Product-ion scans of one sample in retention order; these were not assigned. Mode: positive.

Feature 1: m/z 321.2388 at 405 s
105.0686=0.042
111.1215=0.055
145.0844=0.302
163.0932=0.033
169.1313=0.048
184.1020=0.040
191.1453=0.052
191.1746=0.023
201.1486=0.168
208.0999=0.029
209.1598=0.032
219.1546=0.027
221.1664=0.035
229.1412=0.042
245.2273=0.022
253.1651=0.029
263.1239=0.015
279.1125=0.022
279.1967=0.037
283.1712=0.031
302.2502=0.031
303.1768=0.033
303.2198=0.124
304.2213=0.050
305.1710=0.028
305.2117=0.027
305.2589=0.042
312.1911=0.024
319.1851=0.034
319.2218=0.119
319.2957=0.033
321.2375=1.000

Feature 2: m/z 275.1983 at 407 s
91.0525=0.088
99.0795=0.039
135.1043=0.071
141.1622=0.083
183.0973=0.056
210.1263=0.057
217.0243=0.059
258.2193=0.025
259.1195=0.096
275.1980=1.000

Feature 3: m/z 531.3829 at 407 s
173.1317=0.041
175.1455=0.014
187.1531=0.025
189.1618=0.022
190.1660=0.013
193.1582=0.013
195.0961=0.016
201.1641=0.028
205.1573=0.037
207.1409=0.017
209.1503=0.013
213.1650=0.013
219.1898=0.014
237.1467=0.017
238.1556=0.014
242.1982=0.016
247.1606=0.018
249.1506=0.014
253.1961=0.015
271.2080=0.018
279.1023=0.018
315.2302=0.016
321.2349=0.015
331.2272=0.036
332.2265=0.019
359.1464=0.012
409.3153=0.016
411.3194=0.013
435.2597=0.013
451.3221=0.024
452.3321=0.019
469.3313=0.056
470.3343=0.032
471.3062=0.015
529.3492=0.107
531.3868=1.000

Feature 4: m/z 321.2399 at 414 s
188.1564=0.024
217.1625=0.042
223.0966=0.048
223.2051=0.025
229.1913=0.039
247.2073=0.033
250.2174=0.033
261.2093=0.031
277.1445=0.034
277.2076=0.036
297.1696=0.047
301.1570=0.031
301.2747=0.029
303.1897=0.042
309.1498=0.055
317.8961=0.018
318.7505=0.007
319.0307=0.009
319.1028=0.030
319.2248=0.225
321.2375=1.000

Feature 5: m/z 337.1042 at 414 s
111.1128=0.019
113.0608=0.014
118.0879=0.014
151.1173=0.021
164.1146=0.030
179.0554=0.020
181.1214=0.017
193.1272=0.015
197.1135=0.019
209.0782=0.014
209.1784=0.027
211.1663=0.014
225.1474=0.020
226.2206=0.036
235.1328=0.017
273.2527=0.019
289.1794=0.013
291.1884=0.023
292.1985=0.024
293.2100=0.031
293.2738=0.016
295.2281=0.061
296.2244=0.023
297.2213=0.016
301.2654=0.019
313.1520=0.068
314.1598=0.022
315.1393=0.013
317.1051=0.016
317.2126=0.019
317.2404=0.018
321.1339=0.017
335.1865=0.017
335.2207=0.036
335.2515=0.115
337.1055=1.000

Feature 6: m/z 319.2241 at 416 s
169.1276=0.030
191.1095=0.025
205.2007=0.015
229.1220=0.016
239.1537=0.012
239.1654=0.014
263.2067=0.018
275.2001=0.013
276.2054=0.013
283.2609=0.005
284.2675=0.014
285.2818=0.021
299.2714=0.013
301.1638=0.016
303.1742=0.009
319.2239=1.000

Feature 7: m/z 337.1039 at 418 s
97.0996=0.034
99.0810=0.077
123.1140=0.024
125.1283=0.056
148.1225=0.045
149.1305=0.033
151.1134=0.029
167.1981=0.010
171.1393=0.072
181.1291=0.040
187.1492=0.040
193.1222=0.358
194.1262=0.050
207.1429=0.023
222.0976=0.026
223.1227=0.060
223.1681=0.030
227.0559=0.035
229.1966=0.031
237.2234=0.031
243.2093=0.051
253.1341=0.019
261.2304=0.042
275.1902=0.033
275.2708=0.018
290.2006=0.025
291.1916=0.037
295.1227=0.017
319.2532=0.013
321.2351=0.009
335.1792=0.039
335.2177=0.051
335.2541=0.208
335.3048=0.024
337.1046=1.000

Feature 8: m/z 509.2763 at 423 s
101.0671=0.513
105.0676=0.654
109.0657=0.309
143.1109=0.319
149.1227=0.408
171.1361=0.377
173.1518=0.518
175.0769=0.377
175.1080=0.298
176.1185=0.372
178.1451=0.304
183.1215=0.283
189.1771=0.435
191.1163=0.456
191.1829=0.288
193.1140=0.283
193.1549=0.330
200.1969=0.351
201.1775=0.513
210.1471=0.351
225.1627=0.325
257.1492=0.346
291.2101=0.445
327.2261=0.429
337.1039=0.335
359.2793=0.314
361.3098=0.335
392.3730=0.335
417.2024=0.330
439.2254=0.288
439.2715=0.298
473.3523=0.293
476.2564=0.319
492.3417=0.325
493.3915=0.461
507.3565=1.000

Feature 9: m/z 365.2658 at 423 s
160.1219=0.073
165.0980=0.073
170.9931=0.044
172.1426=0.061
173.0983=0.100
181.0760=0.077
183.0651=0.057
205.2066=0.068
207.1460=0.062
216.1846=0.052
251.0507=0.049
251.1492=0.062
251.1708=0.087
253.1539=0.035
263.1662=0.039
279.0963=0.046
297.1929=0.061
301.1598=0.021
303.2216=0.023
323.2519=0.082
324.1494=0.023
324.2722=0.044
324.3390=0.017
361.4201=0.039
363.1911=0.030
363.2614=0.098
365.2652=1.000

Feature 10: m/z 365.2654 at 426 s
109.1061=0.062
123.0383=0.060
131.0859=0.070
145.0957=0.098
153.0851=0.016
159.1192=0.075
181.0876=0.036
195.0953=0.062
207.2127=0.062
209.1147=0.074
213.1640=0.098
235.2411=0.053
241.1185=0.042
247.2466=0.115
249.1474=0.050
259.2472=0.095
261.2525=0.046
265.1790=0.052
289.1341=0.062
305.1972=0.048
305.2595=0.060
307.2615=0.030
321.2371=0.036
323.2386=0.074
325.2205=0.065
327.1524=0.056
331.2673=0.091
337.1873=0.101
347.3158=0.093
348.2753=0.065
349.1977=0.108
349.2724=0.049
363.2486=0.110
363.2777=0.043
363.3139=0.053
365.2635=1.000

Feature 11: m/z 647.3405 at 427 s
83.0885=0.010
118.0845=0.009
133.0861=0.017
155.1063=0.009
177.1073=0.026
194.1709=0.012
197.1324=0.010
233.1577=0.010
239.0833=0.024
267.1762=0.012
281.2437=0.009
283.1621=0.012
291.2617=0.009
307.2240=0.016
321.1794=0.010
323.2587=0.041
331.2146=0.013
335.2580=0.020
336.3002=0.013
337.1019=0.036
345.2089=0.010
347.2533=0.125
348.2544=0.031
349.2740=0.010
359.2343=0.010
453.3281=0.011
455.3510=0.012
457.3445=0.010
527.3867=0.090
528.3970=0.039
545.3615=0.009
567.4429=0.022
568.3918=0.012
644.4468=0.016
645.4135=0.062
647.3409=1.000

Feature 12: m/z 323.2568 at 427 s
81.0706=0.059
95.0832=0.065
102.0665=0.054
121.0646=0.047
132.0910=0.075
147.1155=0.065
151.1090=0.041
159.1159=0.051
175.1472=0.057
177.1585=0.046
181.1237=0.079
181.1581=0.097
182.1216=0.040
193.0783=0.071
194.9945=0.046
195.1415=0.074
209.0597=0.069
231.1729=0.054
235.0978=0.083
235.1360=0.076
242.0247=0.087
242.1918=0.052
244.9717=0.042
245.9954=0.056
246.2290=0.055
255.2083=0.036
261.2204=0.060
279.2407=0.036
283.0980=0.050
283.2014=0.056
295.1951=0.057
301.1281=0.069
321.1658=0.060
321.2061=0.057
321.2351=0.349
323.2546=1.000

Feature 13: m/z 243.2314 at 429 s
89.0581=0.071
95.0830=0.152
101.0581=0.139
129.0869=0.029
137.1253=0.067
139.1160=0.073
140.1190=0.029
149.1359=0.101
185.1479=0.084
191.1793=0.059
209.1953=0.028
226.1184=0.105
243.2296=1.000

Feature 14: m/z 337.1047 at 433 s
95.0863=0.021
99.0827=0.020
111.0441=0.023
112.1192=0.052
149.0262=0.021
156.0387=0.021
157.0902=0.036
161.1364=0.024
165.0870=0.047
165.1276=0.044
171.1138=0.018
179.1104=0.066
181.0898=0.029
191.1042=0.036
193.1254=0.059
194.1183=0.025
195.1303=0.024
207.1028=0.035
220.1007=0.021
249.1533=0.025
263.1934=0.028
264.2475=0.019
274.2603=0.017
277.1432=0.021
291.1944=0.110
292.2014=0.039
309.1387=0.022
311.2013=0.017
312.1811=0.019
317.2052=0.024
319.2214=0.020
320.2957=0.022
335.2120=0.024
335.2516=0.177
335.2939=0.019
337.1066=1.000

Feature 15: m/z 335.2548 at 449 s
101.0602=0.007
103.0382=0.007
109.1026=0.007
149.0290=0.007
157.1206=0.006
167.1449=0.005
191.1808=0.007
195.1268=0.006
235.1297=0.007
263.2393=0.005
271.0888=0.005
273.1686=0.006
297.2607=0.007
333.1992=0.005
333.2420=0.008
335.2553=1.000

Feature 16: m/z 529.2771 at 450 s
101.0653=0.018
139.1134=0.016
142.9346=0.016
171.1349=0.019
176.1180=0.017
178.0881=0.017
179.1029=0.019
187.1462=0.015
193.0799=0.016
211.1411=0.018
212.1357=0.026
221.2296=0.021
229.1977=0.016
233.1190=0.051
270.2547=0.018
283.1490=0.017
301.2250=0.018
309.2890=0.015
315.2134=0.017
319.1895=0.023
321.2443=0.071
363.1847=0.016
375.2434=0.018
399.2800=0.017
407.3117=0.016
409.3297=0.015
425.3293=0.018
448.0505=0.016
449.3281=0.025
449.3807=0.090
450.3406=0.021
513.3909=0.015
526.3317=0.024
526.3936=0.017
527.3195=0.021
529.2766=1.000

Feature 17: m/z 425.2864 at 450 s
95.0841=0.074
106.0446=0.064
121.1004=0.097
123.0872=0.077
125.0940=0.170
137.1281=0.083
139.1116=0.091
151.0648=0.070
167.0803=0.070
183.1454=0.108
191.1120=0.085
191.1836=0.066
197.0830=0.091
223.1300=0.073
224.0999=0.094
233.1807=0.076
237.1039=0.091
237.2149=0.063
241.1632=0.087
245.2248=0.068
264.2232=0.064
265.1069=0.063
277.1081=0.076
289.1787=0.087
299.1926=0.068
305.2474=0.083
311.1501=0.067
316.1959=0.093
323.2263=0.091
360.2874=0.088
365.3023=0.120
405.3333=0.067
407.2761=0.077
407.3507=0.094
423.2548=0.157
423.3076=1.000

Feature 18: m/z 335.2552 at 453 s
85.1030=0.013
110.1050=0.024
133.1131=0.037
149.1296=0.008
190.1638=0.027
205.1957=0.030
207.1430=0.019
223.0932=0.025
231.2030=0.031
235.1295=0.026
252.1312=0.041
276.2455=0.015
277.2108=0.031
277.2313=0.040
299.1420=0.018
301.1508=0.035
301.1892=0.024
319.1509=0.022
319.1983=0.028
333.1644=0.016
333.2230=0.020
333.3074=0.070
335.2550=1.000

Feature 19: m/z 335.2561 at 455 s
95.0842=0.023
99.0392=0.013
104.0619=0.014
106.0677=0.017
118.0842=0.025
139.1482=0.018
151.1460=0.018
197.1904=0.019
201.1647=0.019
237.1040=0.016
245.2331=0.016
248.1203=0.013
255.2119=0.014
276.1357=0.020
287.2360=0.014
289.2444=0.010
315.2663=0.011
319.2806=0.014
320.2209=0.007
333.2056=0.015
333.2395=0.020
333.2813=0.014
333.3137=0.012
335.2545=1.000

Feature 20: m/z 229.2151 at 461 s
89.0551=0.029
95.0833=0.025
101.0591=0.023
103.0746=0.190
104.0782=0.035
111.0749=0.022
117.0872=0.034
131.1020=0.024
140.1110=0.026
163.1338=0.028
164.1495=0.033
165.0904=0.028
173.1271=0.043
181.1637=0.039
193.1216=0.018
194.1557=0.023
200.2501=0.028
201.1822=1.000
202.1885=0.147
209.1534=0.023
219.1934=0.073
220.1968=0.037
229.2143=0.716

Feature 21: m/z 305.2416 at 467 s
99.0839=0.058
115.0733=0.060
193.1278=0.067
232.2065=0.045
246.8829=0.036
250.2607=0.051
261.2167=0.104
277.1426=0.040
288.2414=0.041
289.2750=0.035
290.2764=0.040
303.0739=0.033
303.1740=0.079
303.3109=0.043
305.2403=1.000

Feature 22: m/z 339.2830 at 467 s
83.0751=0.035
95.0921=0.049
97.1032=0.039
107.0871=0.046
109.0960=0.032
120.0844=0.007
125.0131=0.026
129.1357=0.030
163.1096=0.021
173.1305=0.020
175.1551=0.049
181.1514=0.029
191.1100=0.038
201.1521=0.032
230.1436=0.030
234.0833=0.053
252.0425=0.036
263.1361=0.030
266.2609=0.025
277.2225=0.027
281.1572=0.052
287.1840=0.025
293.2683=0.042
294.2454=0.038
307.2586=0.026
337.1044=0.281
337.1931=0.018
337.2302=0.073
337.2958=0.028
337.3226=0.028
339.2877=1.000

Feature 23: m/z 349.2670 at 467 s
95.0882=0.545
107.0893=0.525
127.0205=0.366
181.1289=0.604
187.0723=0.535
193.1706=0.495
210.1325=0.129
217.0129=0.168
251.0379=0.802
269.1430=0.465
287.1958=0.515
291.2756=0.475
292.1255=0.297
306.2592=0.614
307.2538=0.416
313.3117=0.366
331.2003=0.485
347.1708=0.604
347.1984=0.366
347.2268=0.555
347.2653=1.000

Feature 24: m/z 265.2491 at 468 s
79.0601=0.018
81.0691=0.014
95.0821=0.037
96.0832=0.019
97.0585=0.017
97.0996=0.034
107.0827=0.017
121.0959=0.014
123.1164=0.030
125.1293=0.019
132.8729=0.012
135.1167=0.014
149.1300=0.010
151.1452=0.011
153.1330=0.019
163.1443=0.031
164.1479=0.018
172.0646=0.008
181.1481=0.015
194.0186=0.008
235.2096=0.026
245.1147=0.019
247.1235=0.009
247.2355=0.217
247.7424=0.006
248.2360=0.027
263.2322=0.014
265.2490=1.000

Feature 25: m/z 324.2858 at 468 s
93.0674=0.093
95.0831=0.097
97.0983=0.093
121.0993=0.117
125.0946=0.155
129.0892=0.138
135.1144=0.171
139.0983=0.057
141.1598=0.155
143.1112=0.058
149.1275=0.087
155.1712=0.060
163.1444=0.160
165.1590=0.087
167.1417=0.144
177.1552=0.120
178.1695=0.125
181.1585=0.159
185.1490=0.075
186.1521=0.060
191.1751=0.085
199.1688=0.299
209.1849=0.108
213.1709=0.054
213.1929=0.066
227.1981=0.093
241.2079=0.064
247.2405=0.531
248.2330=0.067
265.1702=0.071
265.1969=0.104
265.2485=1.000
266.2489=0.197
283.2586=0.826
284.2668=0.056
324.2876=0.056

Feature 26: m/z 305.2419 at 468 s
81.0553=0.068
245.0797=0.073
247.1514=0.094
264.1302=0.057
269.0964=0.044
285.2524=0.054
287.2308=0.058
289.1310=0.096
289.2646=0.058
303.2286=0.079
303.2669=0.101
305.2397=1.000

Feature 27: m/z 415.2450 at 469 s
95.0471=0.051
97.0631=0.398
97.1010=0.073
115.0761=0.144
125.1297=0.046
127.1046=0.054
151.0777=0.043
157.0996=0.020
159.1033=0.040
180.1462=0.055
183.1159=0.029
187.1310=0.037
193.0887=0.051
209.1413=0.035
213.1586=0.038
238.1899=0.060
246.2148=0.037
267.2422=0.036
268.1436=0.030
271.2218=0.051
283.1450=0.046
283.2650=0.045
306.3156=0.039
345.2594=0.018
351.2932=0.039
355.2857=0.024
371.3014=0.031
381.3145=0.101
392.4169=0.019
399.3227=0.065
399.3556=0.121
413.2127=0.054
413.2600=0.034
413.3155=0.103
413.3470=0.077
415.2444=1.000

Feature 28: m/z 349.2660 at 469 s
95.0452=0.040
123.0811=0.031
175.1155=0.038
175.1469=0.014
189.1131=0.019
201.0887=0.046
237.1107=0.029
275.2794=0.024
291.1559=0.037
305.2426=0.029
315.2577=0.016
331.2844=0.044
332.1662=0.019
333.3147=0.016
347.2525=0.054
347.3079=0.060
349.2642=1.000

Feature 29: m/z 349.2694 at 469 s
98.9809=0.053
101.0580=0.042
181.0851=0.039
201.1668=0.039
203.1729=0.019
209.1542=0.041
249.0971=0.018
267.0876=0.021
285.2298=0.018
287.2321=0.021
291.1149=0.047
305.1567=0.017
306.2420=0.028
307.1155=0.027
307.2185=0.021
308.1519=0.034
309.1557=0.021
327.0317=0.015
347.0878=0.019
347.2652=0.069
347.3058=0.020
349.2675=1.000

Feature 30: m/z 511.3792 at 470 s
97.0594=0.268
107.0827=0.224
115.0725=0.217
135.1147=0.393
167.1008=0.256
169.0940=0.195
173.1341=0.281
175.1484=0.428
179.1061=0.220
183.0927=0.259
185.1304=0.230
187.1449=0.463
189.1726=0.300
191.1033=0.553
193.1235=0.211
203.1693=0.204
207.0995=0.310
209.1831=0.201
210.1195=0.268
240.1208=0.275
243.2220=0.326
244.2148=0.182
247.1614=0.575
254.2186=0.188
268.2657=0.262
311.2329=0.489
347.2129=0.316
348.3436=0.198
354.2415=0.351
386.2735=0.313
451.3439=0.425
467.3330=0.188
494.3999=0.246
508.3609=0.252
509.3092=0.594
511.3724=1.000

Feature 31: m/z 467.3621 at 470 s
123.0792=0.289
123.1097=0.175
133.0989=0.181
163.0729=0.169
167.0542=0.196
169.0878=0.163
174.1011=0.166
189.0172=0.154
189.1607=0.181
193.0870=0.175
197.1318=0.163
209.1167=0.437
209.1588=0.154
217.1521=0.154
229.1324=0.172
243.2006=0.193
255.0954=0.226
255.1311=0.145
257.1746=0.151
257.2260=0.154
260.2076=0.160
269.2255=0.187
276.1978=0.154
277.1370=0.163
301.2153=0.205
309.1393=0.151
326.1529=0.202
381.1851=0.157
403.3286=0.416
406.3879=0.145
407.3327=1.000
408.3242=0.328
449.3454=0.181
451.3368=0.265
464.2540=0.208
465.3166=0.798

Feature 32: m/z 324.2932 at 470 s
93.0692=0.213
99.0415=0.134
109.0996=0.156
121.0973=0.212
129.0905=0.143
137.0947=0.085
139.1005=0.087
139.1440=0.104
141.1623=0.122
143.1090=0.119
151.1396=0.072
167.1415=0.256
171.1335=0.065
181.1505=0.178
185.0440=0.122
185.1422=0.163
187.1338=0.095
208.2105=0.070
211.0912=0.134
235.1313=0.083
241.2198=0.117
243.2168=0.085
247.2397=0.724
259.2382=0.070
265.2490=1.000
266.2515=0.301
267.1645=0.072
278.2125=0.124
279.2316=0.074
283.2214=0.076
283.2581=0.651
284.2862=0.080
291.2318=0.069
299.2659=0.143
301.2643=0.072
307.2685=0.111

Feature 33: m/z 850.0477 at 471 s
91.0570=0.052
175.9854=0.030
183.0684=0.040
236.9634=0.049
245.9355=0.039
245.9559=0.036
248.9193=0.037
256.9731=0.060
299.9264=0.045
300.9276=0.039
307.1505=0.034
317.9225=0.032
319.9356=0.047
320.9105=0.030
335.1865=0.034
339.9379=0.074
359.9486=0.039
386.9816=0.033
423.2940=0.058
447.3053=0.033
491.2676=0.038
495.3760=0.034
543.9551=0.059
563.9694=0.045
635.9903=0.031
675.9790=0.119
676.9996=0.037
808.0029=1.000
809.0002=0.126
810.0217=0.046
830.5428=0.056
846.5621=0.041
847.4925=0.043
847.5143=0.059
847.5893=0.038
850.0551=0.299

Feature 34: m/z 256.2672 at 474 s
95.0824=0.114
97.0995=0.154
101.0944=0.112
108.0838=0.145
109.1008=0.148
111.0820=0.094
123.1177=0.119
124.1143=0.096
135.1138=0.177
139.1116=0.163
163.1474=0.101
167.1385=0.134
171.1429=0.237
191.1749=0.347
199.1675=0.096
205.1933=1.000
206.1941=0.141
209.1840=0.271
219.2075=0.195
220.2094=0.125
223.1999=0.709
224.2057=0.221
237.2105=0.081
238.2461=0.096
252.2527=0.139

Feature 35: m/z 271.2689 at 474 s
83.0868=0.114
93.0700=0.107
97.0975=0.100
103.0605=0.087
119.0893=0.065
131.1114=0.082
144.1418=0.079
150.9940=0.065
229.2047=0.139
230.2277=0.056
231.1507=0.085
255.1969=0.044
271.2729=1.000

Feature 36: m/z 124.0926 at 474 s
123.9580=0.060
124.0559=0.157
124.0894=1.000

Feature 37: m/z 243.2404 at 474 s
89.0582=0.029
95.0877=0.066
97.0624=0.028
97.1020=0.048
101.0604=0.027
109.1001=0.028
117.0904=0.030
125.0939=0.035
131.1071=0.022
153.1614=0.020
163.1544=0.026
177.1605=0.044
179.1438=0.020
179.1784=0.020
183.1696=0.023
195.1795=0.047
197.1842=0.017
213.1881=0.026
215.1981=1.000
216.2073=0.103
233.1789=0.019
233.2093=0.147
234.2146=0.037

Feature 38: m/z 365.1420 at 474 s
109.0586=0.387
109.1039=0.403
115.0591=0.121
122.1120=0.274
195.1067=0.290
213.0069=0.436
229.1917=0.331
243.0939=0.306
247.2458=0.266
251.0614=0.444
252.2246=0.097
277.1972=0.387
281.2273=0.581
291.2032=0.186
295.1864=0.387
306.1425=0.459
307.1461=0.669
307.1733=0.282
317.2676=0.459
334.2957=0.339
345.2438=0.258
349.1840=0.363
349.2985=0.613
363.1800=0.282
363.2114=0.637
363.2699=1.000

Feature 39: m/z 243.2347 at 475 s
89.0610=0.012
93.0729=0.008
104.0845=0.015
116.0819=0.010
117.0951=0.010
123.1204=0.026
139.1152=0.016
145.1266=0.019
159.1413=0.012
163.1490=0.008
177.1608=0.031
179.1821=0.013
180.1756=0.012
207.1399=0.010
214.7850=0.008
215.0106=0.010
215.1515=0.012
215.2049=0.742
216.2079=0.090
217.2270=0.012
227.0887=0.011
229.2257=0.008
233.2170=0.169
234.2080=0.014
243.2361=1.000

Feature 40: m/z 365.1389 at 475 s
113.0577=0.047
135.1157=0.030
137.0555=0.042
137.1303=0.039
149.0952=0.057
163.1523=0.045
169.1253=0.053
177.1680=0.038
191.0669=0.038
193.0834=0.038
205.1948=0.039
213.1658=0.034
219.2099=0.076
277.1517=0.021
320.2005=0.048
323.1761=0.042
331.1992=0.035
347.3058=0.021
363.1766=0.022
363.2165=0.030
365.1379=1.000

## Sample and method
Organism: Homo sapiens
Mass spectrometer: maXis
Preparation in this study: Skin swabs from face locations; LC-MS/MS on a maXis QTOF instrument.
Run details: time: day 1, 8 hours after first use; treatment: Colgate facial cleanser; material: facial skin swab
Title: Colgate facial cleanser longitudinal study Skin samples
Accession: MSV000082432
